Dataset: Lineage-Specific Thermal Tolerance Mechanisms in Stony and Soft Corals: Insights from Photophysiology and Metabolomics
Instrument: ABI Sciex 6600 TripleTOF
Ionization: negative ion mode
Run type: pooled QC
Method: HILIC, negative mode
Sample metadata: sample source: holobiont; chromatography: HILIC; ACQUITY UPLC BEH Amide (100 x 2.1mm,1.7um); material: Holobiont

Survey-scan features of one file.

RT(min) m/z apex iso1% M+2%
0.36 414.391 1.0e4 - -
0.36 372.971 1.0e4 - -
0.36 382.942 8.9e3 - -
0.36 365.961 8.2e3 - -
0.36 397.905 6.6e3 - -
0.36 656.950 6.6e3 - -
0.36 413.393 6.5e3 - -
0.36 376.965 6.2e3 - -
0.36 438.460 5.8e3 - -
0.36 392.450 5.7e3 - -
0.36 416.387 4.7e3 - -
0.36 319.015 4.4e3 - -
0.37 752.235 3.5e4 43 -
0.37 748.238 2.8e4 38 -
0.37 708.208 2.6e4 40 -
0.37 569.147 2.1e4 - -
0.37 344.050 2.1e4 - -
0.37 485.165 1.8e4 - -
0.37 736.243 1.7e4 52 -
0.37 833.255 1.6e4 - -
0.37 343.052 1.5e4 - -
0.37 747.222 1.5e4 - -
0.37 877.282 1.5e4 - -
0.37 260.066 1.2e4 - -
0.38 514.143 4.4e4 36 -
0.38 406.122 4.2e4 - -
0.38 363.115 4.2e4 - -
0.38 611.193 4.1e4 40 -
0.38 308.088 3.9e4 - -
0.38 379.111 3.7e4 - -
0.38 369.073 3.4e4 - -
0.38 279.059 3.4e4 - -
0.38 109.004 3.3e4 - -
0.38 215.054 3.1e4 - -
0.38 431.106 2.9e4 - -
0.38 343.101 2.8e4 - -
0.38 234.330 2.5e4 - -
0.38 199.016 2.4e4 - -
0.38 671.215 2.4e4 32 -
0.38 150.947 2.3e4 - -
0.38 518.172 2.3e4 - -
0.38 452.116 2.3e4 - -
0.38 531.169 2.2e4 - -
0.38 263.065 2.1e4 - -
0.38 163.050 2.1e4 - -
0.38 509.324 2.0e4 - -
0.38 198.040 2.0e4 - -
0.38 306.059 1.9e4 - -
0.38 491.128 1.9e4 - -
0.38 255.044 1.8e4 - -
0.38 215.353 1.8e4 - -
0.38 154.990 1.8e4 - -
0.38 639.187 1.6e4 - -
0.38 356.095 1.6e4 - -
0.38 200.055 1.5e4 - -
0.38 398.160 1.5e4 - -
0.38 508.150 1.5e4 - -
0.38 365.099 1.4e4 - -
0.38 472.133 1.3e4 - -
0.38 65.014 1.3e4 - -
0.38 223.034 1.3e4 - -
0.38 171.022 1.2e4 - -
0.38 355.057 1.2e4 - -
0.38 262.050 1.2e4 - -
0.38 195.020 1.1e4 - -
0.38 563.049 1.1e4 - -
0.38 641.202 1.0e4 - -
0.38 98.949 1.0e4 - -
0.38 586.168 1.0e4 - -
0.38 529.154 1.0e4 - -
0.38 234.039 9.2e3 - -
0.38 331.092 8.4e3 - -
0.38 474.149 7.2e3 - -
0.38 441.137 7.1e3 - -
0.38 460.131 6.8e3 - -
0.38 540.174 6.6e3 - -
0.38 675.091 4.5e3 - -
0.39 661.464 4.1e4 39 -
0.39 359.086 4.1e4 - -
0.39 561.410 3.6e4 - -
0.39 516.158 3.5e4 38 -
0.39 207.068 3.0e4 - -
0.39 349.101 2.7e4 - -
0.39 533.382 2.7e4 - -
0.39 361.104 2.6e4 - -
0.39 424.130 2.5e4 - -
0.39 240.087 2.5e4 - -
0.39 346.103 2.3e4 - -
0.39 128.988 2.2e4 - -
0.39 339.116 2.2e4 - -
0.39 459.288 2.2e4 - -
0.39 527.172 1.9e4 - -
0.39 113.965 1.7e4 - -
0.39 444.135 1.7e4 - -
0.39 571.397 1.7e4 - -
0.39 611.387 1.6e4 - -
0.39 505.158 1.5e4 - -
0.39 362.099 1.4e4 - -
0.39 298.089 1.3e4 - -
0.39 191.045 1.3e4 - -
